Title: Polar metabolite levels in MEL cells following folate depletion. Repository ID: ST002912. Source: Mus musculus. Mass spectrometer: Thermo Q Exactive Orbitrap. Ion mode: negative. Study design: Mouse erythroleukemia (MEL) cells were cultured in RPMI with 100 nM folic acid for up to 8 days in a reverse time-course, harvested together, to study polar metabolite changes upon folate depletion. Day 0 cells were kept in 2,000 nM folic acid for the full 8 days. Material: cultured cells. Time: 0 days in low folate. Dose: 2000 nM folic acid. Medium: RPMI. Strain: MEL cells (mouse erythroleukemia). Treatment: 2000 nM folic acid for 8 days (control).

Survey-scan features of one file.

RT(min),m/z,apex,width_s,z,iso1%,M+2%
3.53,392.121,5.9e4,38,-,-,-
3.53,328.926,3.4e4,51,-,-,-
3.53,153.067,3.1e4,16,-,-,-
3.53,177.093,2.7e4,48,-,-,-
3.53,239.093,2.5e4,18,-,-,-
3.55,135.057,3.0e4,21,-,-,-
3.55,213.012,2.9e4,10,-,-,-
3.55,363.574,2.7e4,34,-,-,-
3.55,342.168,2.6e4,43,-,-,-
3.55,208.066,2.3e4,21,-,-,-
3.58,96.978,4.0e5,6,-,-,-
3.58,255.089,1.8e5,23,-,-,-
3.58,167.058,8.5e4,232,-,-,-
3.58,281.090,7.8e4,21,-,-,-
3.58,95.011,3.5e4,138,-,-,-
3.58,95.005,3.3e4,116,-,-,-
3.58,833.618,2.3e4,13,-,-,-
3.58,220.084,2.2e4,57,-,-,-
3.60,290.064,4.2e4,15,-,-,-
3.60,244.048,3.6e4,16,-,-,-
3.60,307.156,3.0e4,118,-,-,-
3.60,263.045,2.7e4,9,-,-,-
3.60,148.953,2.7e4,97,-,-,-
3.60,165.056,2.5e4,21,-,-,-
3.63,98.025,1.7e5,25,-,-,-
3.63,227.068,4.8e4,16,-,-,-
3.63,81.046,2.3e4,37,-,-,-
3.63,137.967,2.2e4,7,-,-,-
3.65,128.036,3.8e5,54,-,-,-
3.65,133.051,1.5e5,22,-,-,-
3.65,150.056,7.6e4,18,-,-,-
3.65,203.020,3.8e4,18,-,-,-
3.65,132.868,2.4e4,53,-,-,-
3.68,116.929,4.8e5,9,-,-,-
3.68,96.978,4.2e5,21,-,-,-
3.68,138.056,5.3e4,26,-,-,-
3.68,144.067,5.3e4,44,-,-,-
3.68,146.966,4.6e4,113,-,-,-
3.68,169.018,3.9e4,16,-,-,-
3.68,125.900,3.6e4,15,-,-,-
3.68,155.035,3.2e4,57,-,-,-
3.68,212.021,2.6e4,72,-,-,-
3.68,213.114,2.6e4,19,-,-,-
3.70,145.051,2.8e5,32,-,-,-
3.70,232.925,2.3e5,6,-,-,-
3.70,147.067,1.1e5,47,-,-,-
3.70,231.136,4.9e4,41,-,-,-
3.70,191.083,4.8e4,22,-,-,-
3.70,196.011,4.4e4,96,-,-,-
3.70,339.328,3.1e4,133,-,-,-
3.72,159.067,2.0e5,31,-,-,-
3.72,143.035,5.3e4,100,-,-,-
3.72,111.057,2.9e4,28,-,-,-
3.72,95.006,2.6e4,34,-,-,-
3.72,279.125,2.5e4,37,-,-,-
3.72,289.094,2.4e4,22,-,-,-
3.72,135.057,2.2e4,12,-,-,-
3.75,177.023,4.1e4,21,-,-,-
3.75,310.177,3.0e4,23,-,-,-
3.75,163.025,2.7e4,62,-,-,-
3.75,150.002,2.6e4,21,-,-,-
3.75,299.150,2.6e4,87,-,-,-
3.75,325.025,2.3e4,12,-,-,-
3.77,204.914,9.7e4,145,-,-,-
3.77,99.020,5.1e4,51,-,-,-
3.77,252.074,3.1e4,132,-,-,-
3.77,336.871,2.5e4,37,-,-,-
3.80,85.030,4.7e5,48,-,-,-
3.80,248.081,5.1e4,142,-,-,-
3.80,174.078,3.4e4,38,-,-,-
3.80,226.109,3.2e4,84,-,-,-
3.80,111.938,2.7e4,48,-,-,-
3.82,166.052,1.1e5,19,-,-,-
3.82,133.015,5.4e4,53,-,-,-
3.82,133.992,5.0e4,18,-,-,-
3.82,143.916,2.6e4,35,-,-,-
3.82,297.281,2.3e4,26,-,-,-
3.82,194.046,2.2e4,12,-,-,-
3.85,122.025,9.5e4,35,-,-,-
3.85,355.200,2.7e4,22,-,-,-
3.85,229.145,2.6e4,69,-,-,-
3.85,101.989,2.3e4,48,-,-,-
3.85,805.586,2.3e4,22,-,-,-
3.87,207.140,3.7e4,101,-,-,-
3.87,260.929,2.9e4,66,-,-,-
3.90,116.929,4.5e5,24,-,-,-
3.90,125.900,3.5e4,13,-,-,-
3.92,192.034,2.4e5,35,-,-,-
3.92,185.010,1.1e5,18,-,-,-
3.92,272.126,5.6e4,40,-,-,-
3.94,172.098,4.2e4,53,-,-,-
3.94,184.062,3.0e4,41,-,-,-
3.97,220.937,7.6e4,148,-,-,-
3.97,276.932,7.1e4,127,-,-,-
3.97,200.174,2.9e4,113,-,-,-
3.97,280.237,2.6e4,40,-,-,-
3.97,385.094,2.2e4,18,-,-,-
3.99,395.391,3.4e4,76,-,-,-
3.99,125.900,2.7e4,6,-,-,-
4.02,298.915,1.1e5,122,-,-,-
4.02,140.979,1.1e5,213,-,-,-
4.02,252.088,1.1e5,31,1,18,-
4.02,204.067,1.1e5,21,-,-,-
4.02,285.208,3.9e4,116,-,-,-
4.02,275.169,2.9e4,32,-,-,-
4.02,217.072,2.6e4,13,-,-,-
4.02,192.912,2.4e4,35,-,-,-
4.02,193.037,2.3e4,25,-,-,-
4.04,116.960,3.3e5,185,-,-,-
4.04,115.040,3.2e5,37,-,-,-
4.04,126.056,3.1e4,22,-,-,-
4.04,313.240,2.5e4,18,-,-,-
4.07,132.013,1.5e5,7,-,-,-
4.07,184.968,6.2e4,149,-,-,-
4.09,148.026,2.8e4,19,-,-,-
4.09,192.104,2.7e4,119,-,-,-
4.12,96.978,4.2e5,23,-,-,-
4.12,245.031,9.2e4,21,-,-,-
4.12,320.897,7.0e4,108,-,-,-
4.12,394.967,6.6e4,28,-,-,-
4.12,462.193,4.9e4,69,-,-,-
4.12,162.024,3.7e4,25,-,-,-
4.12,206.950,3.5e4,107,-,-,-
4.12,152.535,3.4e4,44,-,-,-
4.12,95.012,3.2e4,16,-,-,-
4.12,163.025,2.8e4,16,-,-,-
4.12,194.083,2.6e4,35,-,-,-
4.12,180.034,2.5e4,25,-,-,-
4.12,260.130,2.4e4,18,-,-,-
4.12,179.072,2.3e4,65,-,-,-
4.12,145.984,2.2e4,28,-,-,-
4.14,136.992,1.7e5,18,-,-,-
4.14,249.064,5.2e4,18,-,-,-
4.14,179.036,4.5e4,22,-,-,-
4.14,174.017,2.6e4,54,-,-,-
4.17,232.925,4.8e5,6,-,-,-
4.17,297.154,3.3e5,220,-,-,-
4.17,310.903,1.9e5,7,-,-,-
4.17,370.870,1.7e5,7,-,-,-
4.17,154.948,1.4e5,6,-,-,-
4.17,194.940,9.7e4,6,-,-,-
4.17,292.892,9.1e4,10,-,-,-
4.17,187.109,8.2e4,72,-,-,-
4.17,217.120,6.4e4,42,-,-,-
4.17,254.907,5.5e4,6,-,-,-
4.17,212.003,3.8e4,26,-,-,-
4.17,247.048,2.6e4,12,-,-,-
4.17,161.083,2.5e4,10,-,-,-
4.17,158.046,2.3e4,13,-,-,-
4.17,159.030,2.3e4,18,-,-,-
4.17,150.002,2.2e4,15,-,-,-
4.19,129.025,3.6e4,62,-,-,-
4.19,170.102,3.1e4,66,-,-,-
4.19,151.052,2.7e4,12,-,-,-
4.19,360.890,2.6e4,75,-,-,-
4.19,124.052,2.5e4,15,-,-,-
4.19,132.049,2.2e4,23,-,-,-
4.21,103.040,1.6e5,29,-,-,-
4.21,114.937,1.4e5,98,-,-,-
4.21,175.062,4.9e4,56,-,-,-
4.21,297.918,3.2e4,119,-,-,-
4.21,225.089,2.5e4,18,-,-,-
4.24,116.929,4.5e5,9,-,-,-
4.24,175.025,2.2e5,31,-,-,-
4.24,116.935,7.0e4,129,-,-,-
4.24,385.094,2.6e4,13,-,-,-
4.24,125.025,2.1e4,9,-,-,-
4.26,201.089,2.3e5,34,-,-,-
4.26,134.062,1.2e5,26,-,-,-
4.26,314.031,7.6e4,201,-,-,-
4.26,195.906,6.1e4,111,-,-,-
4.26,186.078,4.0e4,74,-,-,-
4.26,257.982,3.7e4,23,-,-,-
4.26,215.013,3.7e4,31,-,-,-
4.26,265.036,3.6e4,16,-,-,-
4.26,220.029,3.1e4,23,-,-,-
4.26,268.237,3.0e4,75,-,-,-
4.26,143.916,2.4e4,12,-,-,-
4.29,103.004,2.7e5,10,-,-,-
4.29,103.999,2.3e5,132,-,-,-
4.29,256.094,5.6e4,13,-,-,-
4.29,129.024,4.3e4,13,-,-,-
4.29,258.146,3.8e4,48,-,-,-
4.29,280.904,3.4e4,81,-,-,-
4.29,309.281,2.9e4,97,-,-,-
4.29,255.064,2.8e4,32,-,-,-
4.31,105.936,5.2e4,92,-,-,-
4.31,153.020,4.4e4,20,-,-,-
4.31,314.137,4.2e4,50,-,-,-
4.31,226.997,2.9e4,35,-,-,-
4.31,193.088,2.7e4,81,-,-,-
4.34,75.009,4.4e5,26,-,-,-
4.34,240.086,8.9e4,41,-,-,-
4.34,188.065,4.7e4,32,-,-,-
4.34,257.925,4.0e4,204,-,-,-
4.34,213.114,2.8e4,42,-,-,-
4.34,187.134,2.7e4,19,-,-,-
4.34,279.125,2.4e4,19,-,-,-
4.36,128.036,4.2e5,9,-,-,-
4.36,103.004,3.4e5,13,-,-,-
4.36,153.995,3.7e4,25,-,-,-
4.36,261.150,2.8e4,136,-,-,-
4.36,212.166,2.7e4,76,-,-,-
4.36,328.926,2.5e4,58,-,-,-
4.38,160.062,2.4e5,35,1,11,-
4.38,281.100,6.8e4,42,-,-,-
4.38,117.929,6.0e4,225,-,-,-
4.38,128.942,3.0e4,9,-,-,-
4.38,227.166,2.8e4,171,-,-,-
4.38,235.135,2.8e4,103,-,-,-
4.38,219.088,2.4e4,15,-,-,-
4.38,244.986,2.3e4,34,-,-,-
4.41,96.978,4.3e5,12,-,-,-
4.41,116.929,4.1e5,13,-,-,-
4.41,136.020,3.9e5,28,-,-,-
4.41,200.003,2.1e5,19,-,-,-
4.41,306.030,1.1e5,23,-,-,-
4.41,322.078,3.5e4,45,-,-,-
4.41,766.531,3.0e4,20,-,-,-
4.41,194.083,3.0e4,12,-,-,-
4.41,160.970,2.9e4,135,-,-,-
4.41,227.130,2.9e4,67,-,-,-
4.41,308.297,2.7e4,35,-,-,-
4.41,218.115,2.6e4,13,-,-,-
4.41,137.967,2.5e4,50,-,-,-
4.41,381.205,2.2e4,10,-,-,-
4.41,167.072,2.1e4,40,-,-,-
4.43,189.034,3.4e5,31,-,-,-
4.43,155.047,8.0e4,31,-,-,-
4.43,459.328,8.0e4,233,-,-,-
4.43,220.108,3.6e4,45,-,-,-
4.43,94.985,3.5e4,25,-,-,-
4.43,155.108,3.1e4,125,-,-,-
4.43,259.921,2.9e4,75,-,-,-
4.46,257.968,1.3e5,216,-,-,-
4.46,166.023,5.5e4,117,-,-,-
4.46,78.967,2.9e4,86,-,-,-
4.46,179.108,2.3e4,10,-,-,-
4.48,113.025,1.5e5,35,-,-,-
4.48,296.101,1.2e5,23,-,-,-
4.48,125.901,6.1e4,20,-,-,-
4.48,94.950,3.5e4,138,-,-,-
4.48,310.176,2.7e4,22,-,-,-
4.48,281.177,2.6e4,45,-,-,-
4.51,131.035,1.7e5,41,-,-,-
4.51,221.094,5.0e4,22,-,-,-
4.51,141.056,2.9e4,20,-,-,-
4.51,141.007,2.5e4,16,-,-,-
4.53,115.071,3.9e5,7,-,-,-
4.53,103.999,2.4e5,109,-,-,-
4.53,363.574,3.7e4,57,-,-,-
4.53,191.030,3.5e4,26,-,-,-
4.53,129.039,3.1e4,125,-,-,-
4.53,299.150,2.9e4,38,-,-,-
4.53,154.051,2.8e4,92,-,-,-
4.53,81.046,2.5e4,25,-,-,-
4.56,277.018,1.4e5,10,-,-,-
4.56,139.002,4.8e4,28,-,-,-
4.56,181.018,3.6e4,25,-,-,-
4.56,159.103,3.4e4,60,-,-,-
4.56,118.958,3.3e4,141,-,-,-
4.56,237.150,3.2e4,52,-,-,-
4.56,397.025,2.9e4,22,-,-,-
4.56,241.182,2.8e4,173,-,-,-
4.56,210.114,2.7e4,63,-,-,-
4.58,279.086,1.5e5,23,-,-,-
4.58,168.053,1.5e5,15,-,-,-
4.58,501.181,6.7e4,26,-,-,-
4.58,144.103,5.8e4,20,-,-,-
4.58,257.240,4.7e4,29,-,-,-
4.58,176.058,3.3e4,13,-,-,-
4.58,116.983,3.0e4,49,-,-,-
4.58,111.057,2.4e4,9,-,-,-
4.60,243.081,4.2e5,41,-,-,-
4.60,134.048,3.4e5,28,1,8,-
4.60,142.015,7.6e4,73,-,-,-
4.60,177.041,6.1e4,45,-,-,-
4.60,92.975,4.6e4,22,-,-,-
4.60,433.025,2.5e4,12,-,-,-
4.63,96.978,4.3e5,7,-,-,-
4.63,130.051,3.6e5,9,-,-,-
4.63,210.987,1.5e5,22,-,-,-
4.63,411.043,1.2e5,26,-,-,-
4.63,515.197,7.6e4,28,1,35,-
4.63,358.065,7.3e4,15,-,-,-
4.63,455.161,5.6e4,31,-,-,-
4.63,388.022,3.3e4,22,-,-,-
4.63,244.131,3.0e4,26,-,-,-
4.63,164.036,2.5e4,16,-,-,-
4.65,215.013,5.2e4,10,-,-,-
4.65,94.956,3.3e4,196,-,-,-
4.65,112.052,3.1e4,22,-,-,-
4.65,297.281,3.0e4,13,-,-,-
4.65,124.052,2.8e4,15,-,-,-
4.65,139.052,2.4e4,16,-,-,-
4.68,147.067,1.4e5,45,-,-,-
4.68,164.058,5.1e4,19,-,-,-
4.68,186.041,3.6e4,19,-,-,-
4.68,483.192,3.1e4,19,-,-,-
4.68,234.151,2.7e4,13,-,-,-
4.68,122.033,2.7e4,19,-,-,-
4.70,182.992,7.4e4,29,-,-,-
4.70,152.981,6.8e4,32,-,-,-
4.70,222.034,6.0e4,33,-,-,-
4.70,133.016,5.9e4,9,-,-,-
4.70,275.169,2.9e4,9,-,-,-
4.70,487.166,2.9e4,17,-,-,-
4.70,91.029,2.6e4,20,-,-,-
4.70,310.176,2.4e4,9,-,-,-
4.70,790.531,2.2e4,10,-,-,-
4.70,241.109,2.2e4,36,-,-,-
4.70,141.067,2.2e4,10,-,-,-
4.72,71.014,4.9e5,32,-,-,-
4.72,96.978,4.5e5,38,-,-,-
4.72,287.042,1.1e5,25,-,-,-
4.72,250.979,5.2e4,29,-,-,-
4.72,370.957,4.3e4,26,-,-,-
4.72,213.078,3.6e4,65,-,-,-
4.72,168.955,2.3e4,22,-,-,-
4.75,149.046,1.8e5,29,-,-,-
4.75,192.043,6.1e4,51,-,-,-
4.75,300.988,5.4e4,19,-,-,-
4.75,477.054,3.8e4,9,-,-,-
4.75,95.012,3.7e4,89,-,-,-
4.75,213.125,3.7e4,54,-,-,-
4.75,185.013,3.6e4,19,-,-,-
4.75,529.212,3.2e4,26,-,-,-
4.75,180.016,3.1e4,145,-,-,-
4.75,395.391,2.7e4,52,-,-,-
4.75,443.069,2.4e4,26,-,-,-
4.75,313.175,2.3e4,25,-,-,-
4.77,288.930,2.1e5,26,-,-,-
4.77,83.014,1.9e5,95,-,-,-
4.77,381.033,1.4e5,28,-,-,-
4.77,389.018,1.3e5,23,-,-,-
4.77,244.085,4.7e4,41,-,-,-
4.77,151.052,3.7e4,44,-,-,-
4.77,243.052,3.5e4,20,-,-,-
4.77,100.012,2.9e4,38,-,-,-
4.77,273.093,2.8e4,10,-,-,-
4.77,325.005,2.8e4,29,-,-,-
4.77,170.102,2.7e4,14,-,-,-
4.77,339.328,2.4e4,22,-,-,-
4.77,239.093,2.3e4,9,-,-,-
4.80,135.971,4.5e5,306,-,-,-
4.80,243.013,9.1e4,35,-,-,-
4.80,395.048,6.0e4,32,-,-,-
4.80,133.051,5.1e4,54,-,-,-
4.80,199.062,3.1e4,48,-,-,-
4.80,341.197,2.9e4,181,-,-,-
4.80,101.989,2.8e4,16,-,-,-
4.82,110.976,1.3e5,20,-,-,-
4.82,223.135,3.7e4,159,-,-,-
4.82,392.121,2.7e4,23,-,-,-
4.82,238.010,2.3e4,13,-,-,-
4.82,199.955,2.2e4,15,-,-,-
4.82,177.093,2.2e4,17,-,-,-
4.85,215.129,3.4e4,61,-,-,-
4.85,193.087,3.0e4,7,-,-,-
4.85,252.074,2.4e4,13,-,-,-
4.87,114.936,1.2e5,10,-,-,-
4.87,113.036,4.8e4,63,-,-,-
4.89,232.925,4.6e5,6,-,-,-
4.89,116.929,4.0e5,17,-,-,-
4.89,128.036,3.8e5,23,-,-,-
4.89,310.903,1.6e5,9,-,-,-
4.89,154.948,1.5e5,6,-,-,-
4.89,194.940,1.0e5,13,-,-,-
4.89,190.073,1.0e5,39,-,-,-
4.89,147.046,8.1e4,17,-,-,-
4.89,233.925,7.9e4,10,-,-,-
4.89,187.073,5.7e4,12,-,-,-
4.89,129.025,4.8e4,32,-,-,-
4.89,216.088,4.5e4,45,-,-,-
4.89,125.900,4.2e4,41,-,-,-
4.89,176.104,3.9e4,19,-,-,-
4.89,132.049,2.5e4,34,-,-,-
4.89,136.949,2.4e4,39,-,-,-
4.89,111.057,2.2e4,7,-,-,-
4.92,208.986,4.6e5,221,-,-,-
4.92,148.008,1.7e5,39,-,-,-
4.92,156.076,1.2e5,17,-,-,-
4.92,94.993,9.6e4,10,-,-,-
4.92,214.092,4.2e4,16,-,-,-
4.92,844.579,2.6e4,17,-,-,-
4.92,96.009,2.6e4,41,-,-,-
4.94,173.102,4.7e4,13,-,-,-
4.94,460.332,3.2e4,183,-,-,-
4.94,154.051,2.7e4,32,-,-,-
4.94,310.177,2.3e4,9,-,-,-
4.97,344.148,7.0e4,68,-,-,-
4.97,138.988,5.9e4,206,-,-,-
4.97,190.019,4.3e4,51,-,-,-
4.97,220.179,3.4e4,190,-,-,-
4.97,245.078,3.3e4,17,-,-,-
4.97,140.072,2.8e4,115,-,-,-
4.97,78.967,2.8e4,25,-,-,-
4.97,212.166,2.6e4,38,-,-,-
4.97,323.151,2.5e4,38,-,-,-
4.97,226.109,2.4e4,7,-,-,-
